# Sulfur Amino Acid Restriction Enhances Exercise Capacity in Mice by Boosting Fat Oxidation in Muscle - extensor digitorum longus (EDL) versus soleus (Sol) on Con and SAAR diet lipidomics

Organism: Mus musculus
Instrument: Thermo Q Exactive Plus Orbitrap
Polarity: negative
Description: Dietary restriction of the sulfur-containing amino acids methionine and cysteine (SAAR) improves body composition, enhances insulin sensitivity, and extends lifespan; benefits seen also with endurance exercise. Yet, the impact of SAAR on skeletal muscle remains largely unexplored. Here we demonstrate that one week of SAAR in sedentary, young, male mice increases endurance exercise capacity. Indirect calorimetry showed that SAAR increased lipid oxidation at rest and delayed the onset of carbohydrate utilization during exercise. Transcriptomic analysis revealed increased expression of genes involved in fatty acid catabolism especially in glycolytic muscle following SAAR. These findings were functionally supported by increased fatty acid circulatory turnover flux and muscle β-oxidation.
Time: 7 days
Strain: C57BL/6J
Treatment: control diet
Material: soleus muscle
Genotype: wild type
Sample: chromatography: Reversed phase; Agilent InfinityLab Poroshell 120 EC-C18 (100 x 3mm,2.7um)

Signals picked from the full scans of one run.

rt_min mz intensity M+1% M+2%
12.22 745.610 2.4e5 - -
12.22 681.495 1.8e5 - -
12.22 813.598 1.8e5 - -
12.22 688.269 1.6e5 - -
12.22 797.535 1.5e5 - -
12.25 883.534 1.4e6 49 20
12.25 494.401 1.0e6 42 -
12.25 806.534 6.9e5 - -
12.25 806.498 4.6e5 45 -
12.25 666.472 4.1e5 32 -
12.25 987.620 3.3e5 72 -
12.25 255.822 2.9e5 - -
12.25 750.306 2.7e5 - -
12.25 595.567 2.2e5 - -
12.25 484.343 2.0e5 - -
12.25 383.296 1.7e5 - -
12.25 421.330 1.6e5 - -
12.27 736.515 9.9e5 46 11
12.27 295.264 5.1e5 - -
12.27 793.503 4.6e5 49 -
12.27 391.283 3.3e5 - -
12.27 798.531 3.1e5 56 -
12.27 939.849 3.1e5 70 -
12.27 393.299 2.5e5 - -
12.27 596.568 1.9e5 - -
12.29 597.564 5.8e5 35 -
12.29 809.518 2.1e5 - -
12.29 769.503 2.1e5 53 -
12.29 827.506 2.0e5 - -
12.32 790.504 9.7e5 52 16
12.32 951.525 4.4e5 58 55
12.32 795.593 2.6e5 69 -
12.32 904.572 2.0e5 - -
12.32 967.757 1.4e5 65 -
12.32 900.598 1.4e5 69 -
12.34 804.519 1.1e6 50 -
12.34 732.295 8.8e5 30 -
12.34 349.269 3.9e5 24 38
12.34 427.246 3.7e5 32 49
12.34 413.218 3.2e5 - -
12.34 375.290 3.1e5 - -
12.34 263.950 3.0e5 - -
12.34 600.485 2.9e5 35 -
12.34 369.210 2.5e5 - -
12.34 359.296 2.5e5 26 -
12.34 469.294 1.9e5 - -
12.34 419.296 1.5e5 - -
12.34 627.573 1.4e5 - -
12.34 374.293 1.4e5 - -
12.36 372.317 7.0e5 - -
12.36 454.265 2.6e5 - -
12.36 257.819 2.4e5 - -
12.36 294.179 2.3e5 - -
12.36 496.312 1.8e5 - -
12.36 735.270 1.6e5 - -
12.36 337.236 1.5e5 - -
12.36 613.499 1.5e5 - -
12.39 570.474 7.8e5 38 -
12.39 543.455 7.7e5 39 25
12.39 640.517 2.9e5 36 -
12.39 639.262 2.1e5 61 58
12.41 773.535 8.9e5 59 24
12.41 842.535 3.4e5 55 -
12.41 589.482 1.4e5 - -
12.43 383.317 8.7e5 27 -
12.43 577.521 6.8e5 41 -
12.43 484.306 6.4e5 34 -
12.43 810.529 4.0e5 57 -
12.46 771.519 1.2e6 51 -
12.46 446.364 1.0e6 30 -
12.46 924.598 4.7e5 - -
12.46 832.513 4.3e5 - -
12.46 422.320 3.3e5 33 29
12.46 282.252 3.1e5 - -
12.46 523.510 2.1e5 33 -
12.46 464.294 2.0e5 - -
12.46 201.802 1.6e5 - -
12.48 896.567 4.9e5 56 21
12.48 605.377 3.7e5 44 -
12.48 795.516 2.2e5 - -
12.48 882.530 2.1e5 - -
12.48 871.534 1.8e5 64 -
12.48 670.615 1.5e5 54 -
12.50 816.519 7.4e5 56 -
12.50 417.301 4.5e5 27 -
12.50 930.586 3.3e5 64 -
12.50 997.582 2.7e5 56 30
12.50 707.512 2.5e5 55 -
12.50 449.255 2.3e5 27 -
12.50 709.433 2.2e5 47 -
12.50 796.517 2.1e5 38 -
12.53 830.533 5.8e5 47 -
12.53 655.422 3.6e5 42 -
12.53 807.538 3.0e5 - -
12.53 537.380 2.3e5 36 -
12.53 499.380 1.4e5 - -
12.55 940.548 2.4e5 54 70
12.55 880.572 1.8e5 39 -
12.55 782.534 1.8e5 40 -
12.57 835.535 8.8e5 - -
12.57 721.648 3.4e5 52 -
12.57 724.622 3.0e5 40 -
12.57 575.236 2.7e5 40 -
12.57 747.610 2.2e5 - -
12.57 430.332 1.7e5 - -
12.60 365.343 6.5e5 29 -
12.60 551.505 4.1e5 36 -
12.60 780.595 2.6e5 - -
12.60 364.322 2.0e5 - -
12.60 697.603 2.0e5 - -
12.60 844.535 2.0e5 54 -
12.62 434.309 1.0e6 26 -
12.62 411.348 5.1e5 25 -
12.62 800.521 3.8e5 61 -
12.62 635.563 2.7e5 50 -
12.62 414.302 1.8e5 39 -
12.62 397.312 1.6e5 - -
12.62 794.498 1.4e5 - -
12.62 459.188 1.4e5 - -
12.64 846.530 1.1e6 54 -
12.64 975.621 7.7e5 61 20
12.64 379.283 5.7e5 21 -
12.64 335.296 4.2e5 24 -
12.64 375.291 2.4e5 26 -
12.64 737.285 1.5e5 - -
12.67 951.577 1.3e6 63 53
12.67 734.311 1.1e6 31 -
12.67 521.494 9.2e5 44 -
12.67 978.594 5.9e5 61 22
12.67 537.416 4.0e5 33 -
12.67 750.305 3.8e5 35 -
12.67 675.269 1.6e5 - -
12.67 710.266 1.5e5 - -
12.67 829.569 1.5e5 - -
12.69 717.572 9.3e5 - -
12.69 665.573 3.0e5 50 -
12.69 437.400 2.5e5 28 -
12.69 463.380 2.0e5 - -
12.69 888.576 1.7e5 54 -
12.69 658.278 1.6e5 - -
12.69 966.564 1.5e5 70 -
12.69 760.518 1.4e5 - -
12.71 774.507 8.1e5 51 -
12.71 788.523 5.8e5 47 -
12.71 607.567 3.8e5 42 -
12.71 842.581 2.0e5 - -
12.71 433.311 1.7e5 - -
12.74 353.343 8.8e5 29 -
12.74 504.349 8.2e5 38 -
12.74 911.523 1.7e5 - -
12.74 251.165 1.5e5 - -
12.76 829.522 9.2e5 - -
12.76 549.416 7.3e5 31 -
12.76 637.578 3.9e5 46 -
12.76 924.597 3.4e5 - -
12.76 418.297 3.0e5 31 -
12.76 805.477 2.1e5 - -
12.76 732.590 2.0e5 64 -
12.76 439.416 1.9e5 38 -
12.76 910.358 1.5e5 - -
12.76 437.328 1.5e5 - -
12.76 705.572 1.5e5 48 -
12.78 612.413 2.1e5 - -
12.81 425.364 5.7e5 30 -
12.81 850.538 3.8e5 51 -
12.81 644.242 3.8e5 24 -
12.81 254.249 3.4e5 - -
12.81 425.400 1.6e5 - -
12.83 323.296 4.2e5 27 -
12.83 732.295 4.1e5 33 -
12.83 683.511 3.4e5 37 -
12.83 991.551 2.7e5 67 -
12.83 943.553 2.0e5 - -
12.83 997.765 1.5e5 69 -
12.83 792.584 1.5e5 72 -
12.83 595.495 1.5e5 - -
12.85 804.518 1.2e6 49 -
12.85 839.620 9.5e5 56 28
12.85 967.553 6.3e5 71 -
12.85 471.442 3.2e5 30 -
12.85 487.328 2.1e5 - -
12.85 435.327 1.4e5 - -
12.88 765.610 3.8e5 - -
12.90 918.547 9.9e5 58 19
12.90 379.358 5.2e5 24 -
12.90 812.501 5.0e5 61 46
12.90 870.548 4.0e5 49 -
12.90 794.535 3.6e5 - -
12.90 758.477 3.3e5 - -
12.90 634.296 2.1e5 - -
12.90 790.631 2.0e5 - -
12.90 501.395 1.7e5 - -
12.90 947.587 1.7e5 73 -
12.90 837.318 1.7e5 - -
12.90 752.579 1.6e5 - -
12.92 565.520 2.6e5 41 -
12.92 890.553 2.2e5 61 -
12.92 764.498 2.0e5 - -
12.92 780.518 1.9e5 - -
12.92 486.359 1.8e5 - -
12.92 924.551 1.4e5 58 69
12.95 347.154 1.4e5 - -
12.97 652.287 3.9e5 27 -
12.97 753.451 1.5e5 - -
12.97 675.269 1.5e5 - -
12.99 786.530 1.4e6 49 -
12.99 550.334 6.0e5 44 -
12.99 779.295 3.7e5 34 -
12.99 658.277 2.5e5 - -
12.99 778.595 2.5e5 - -
12.99 611.412 2.0e5 - -
12.99 966.764 1.9e5 - -
13.02 856.511 9.2e5 56 18
13.02 411.348 6.0e5 30 -
13.02 938.512 1.9e5 - -
13.02 791.638 1.4e5 - -
13.04 709.528 4.7e5 46 -
13.04 830.534 3.3e5 - -
13.04 737.285 2.4e5 - -
13.04 651.594 2.2e5 53 -
13.06 776.546 7.4e5 48 -
13.06 535.509 5.6e5 40 -
13.06 623.562 3.0e5 44 -
13.06 328.286 2.4e5 - -
13.06 710.266 2.2e5 - -
13.06 629.515 2.1e5 - -
13.08 537.380 1.2e6 33 -
13.08 430.332 9.1e5 38 -
13.08 510.395 5.7e5 38 -
13.08 621.583 2.4e5 - -
13.08 866.590 2.3e5 71 -
13.08 803.653 2.3e5 56 -
13.08 725.427 1.8e5 - -
13.08 633.583 1.5e5 - -
13.08 878.553 1.4e5 - -
13.11 461.364 1.4e6 37 -
13.11 625.427 1.2e6 49 13
13.11 709.647 1.2e6 43 -
13.11 521.384 1.2e6 34 -
13.11 902.554 6.8e5 53 21
13.11 745.609 6.8e5 - -
13.11 747.567 6.3e5 41 -
13.11 777.632 5.2e5 48 22
13.11 760.899 4.3e5 46 -
13.11 685.396 3.5e5 43 -
13.11 605.551 3.1e5 48 -
13.11 787.657 2.9e5 - -
13.11 796.548 2.4e5 - -
13.11 663.639 2.2e5 - -
13.11 763.261 2.0e5 - -
13.11 975.818 1.8e5 - -
13.11 282.280 1.6e5 - -
13.11 653.573 1.4e5 - -
13.11 720.295 1.4e5 - -
13.11 831.538 1.4e5 - -
13.13 737.538 1.0e6 55 39
13.13 918.586 6.3e5 61 -
13.13 797.536 3.8e5 58 -
13.13 732.295 3.3e5 - -
13.13 551.540 3.2e5 44 -
13.13 739.407 2.8e5 61 -
13.13 609.438 1.7e5 - -
13.15 794.534 7.6e5 54 -
13.15 686.478 6.0e5 48 -
13.15 770.535 3.9e5 50 -
13.15 808.491 3.4e5 72 -
13.15 487.262 3.3e5 - -
13.15 424.062 3.2e5 - -
13.15 908.601 2.7e5 65 -
13.15 600.330 2.4e5 - -
13.15 426.059 2.1e5 - -
13.15 908.520 1.8e5 - -
13.15 567.281 1.5e5 - -
13.18 944.563 8.2e5 57 -
13.18 808.550 7.5e5 45 -
13.18 838.516 5.0e5 55 43
13.18 519.478 5.0e5 47 -
13.18 949.765 4.0e5 54 -
13.18 588.478 3.8e5 50 -
13.18 771.626 2.8e5 - -
13.18 863.367 2.2e5 - -
13.18 776.622 2.1e5 - -
13.18 745.295 1.9e5 - -
13.18 488.257 1.8e5 - -
13.18 802.540 1.7e5 - -
13.18 648.249 1.6e5 - -
13.20 975.943 9.3e5 68 28
13.20 924.573 7.6e5 59 26
13.20 787.619 4.7e5 48 -
13.20 967.880 4.6e5 74 -
13.20 981.768 3.9e5 68 -
13.20 773.640 3.2e5 - -
13.20 640.446 2.5e5 - -
13.20 284.260 2.4e5 - -
13.20 612.273 2.4e5 - -
13.20 710.478 1.9e5 - -
13.20 453.431 1.6e5 - -
13.20 375.308 1.5e5 - -
13.22 683.606 7.7e5 - -
13.22 750.305 7.6e5 33 -
13.22 742.983 5.1e5 - -
13.22 654.303 4.6e5 - -
13.22 939.849 3.7e5 57 -
13.22 807.631 3.3e5 44 -
13.22 841.600 3.1e5 63 -
13.22 991.936 2.9e5 78 -
13.22 801.637 2.7e5 - -
13.22 745.957 2.3e5 - -
13.22 407.283 2.1e5 - -
13.22 744.260 2.1e5 - -
13.22 567.535 2.0e5 - -
13.22 617.552 1.8e5 - -
13.22 818.610 1.8e5 - -
13.22 389.308 1.8e5 - -
13.22 645.580 1.7e5 - -
13.22 817.534 1.6e5 - -
13.25 825.631 4.3e5 - -
13.25 744.295 2.6e5 - -
13.25 693.604 1.8e5 - -
13.25 865.671 1.4e5 - -
13.25 821.646 1.4e5 - -
13.27 896.562 4.8e5 59 24
13.27 690.507 4.5e5 30 -
13.27 772.491 1.9e5 - -
13.27 772.628 1.6e5 - -
13.29 846.549 1.0e6 44 -
13.29 479.374 6.9e5 27 -
13.29 740.499 6.0e5 34 48
13.29 549.416 5.9e5 35 -
13.29 800.546 5.3e5 55 -
13.29 367.322 4.2e5 - -
13.29 767.519 2.2e5 - -
13.29 900.573 1.8e5 - -
13.29 899.566 1.4e5 - -
13.32 824.545 9.4e5 59 -
13.32 425.364 6.4e5 32 -
13.32 790.514 4.1e5 52 36
13.32 659.513 2.9e5 - -
13.32 774.573 2.6e5 57 -
13.32 763.875 1.6e5 - -
13.34 812.545 1.0e6 52 -
13.34 493.263 6.4e5 41 -
13.34 519.348 4.1e5 33 -
13.34 547.509 4.1e5 39 -
13.34 611.411 3.7e5 48 -
13.34 892.607 3.6e5 - -
13.34 751.576 2.9e5 - -
13.34 670.574 2.4e5 - -
13.34 609.438 2.1e5 - -
13.36 667.600 6.1e5 43 -
13.36 920.562 3.7e5 58 -
13.36 842.496 3.5e5 60 -
13.36 924.597 2.3e5 - -
13.36 538.447 2.1e5 - -
13.36 932.561 2.0e5 - -
13.36 531.405 1.8e5 - -
13.36 525.452 1.4e5 - -
13.38 968.578 1.2e6 58 -
13.38 619.567 1.1e6 41 -
13.38 643.556 2.5e5 49 -
13.41 787.595 1.4e6 50 12
13.41 858.565 6.1e5 - -
13.43 826.561 9.3e5 44 59
13.43 874.561 9.1e5 60 -
13.43 887.737 5.9e5 - -
13.43 762.634 4.7e5 - -
13.43 775.619 4.2e5 - -
13.43 521.494 3.9e5 38 -
13.43 891.550 3.7e5 52 -
13.43 721.642 2.8e5 43 -
13.43 611.452 2.0e5 - -
13.43 337.236 1.7e5 - -
13.43 788.661 1.6e5 - -
13.43 817.630 1.5e5 - -
13.43 794.590 1.4e5 - -
13.45 864.533 1.4e6 49 43
13.45 745.609 7.9e5 - -
13.45 813.597 6.3e5 - -
13.45 535.437 3.8e5 36 -
13.45 822.566 3.7e5 47 -
13.45 846.565 3.0e5 59 -
13.45 565.556 2.9e5 51 -
13.45 489.395 2.6e5 - -
13.45 615.442 2.4e5 52 -
13.45 593.515 2.1e5 - -
13.45 696.635 2.0e5 - -
13.45 751.647 1.9e5 - -
13.45 789.635 1.7e5 - -
13.45 585.503 1.7e5 - -
13.48 522.359 7.1e5 41 -
13.48 677.610 3.9e5 47 -
13.48 922.578 3.8e5 - -
13.50 414.374 3.7e5 30 -
13.50 503.265 1.6e5 - -
13.50 492.325 1.6e5 - -
13.52 220.147 9.9e5 16 -
13.52 655.421 8.0e5 43 -
13.52 662.477 4.8e5 43 -
13.52 578.137 4.2e5 27 48
13.52 794.535 4.0e5 46 -
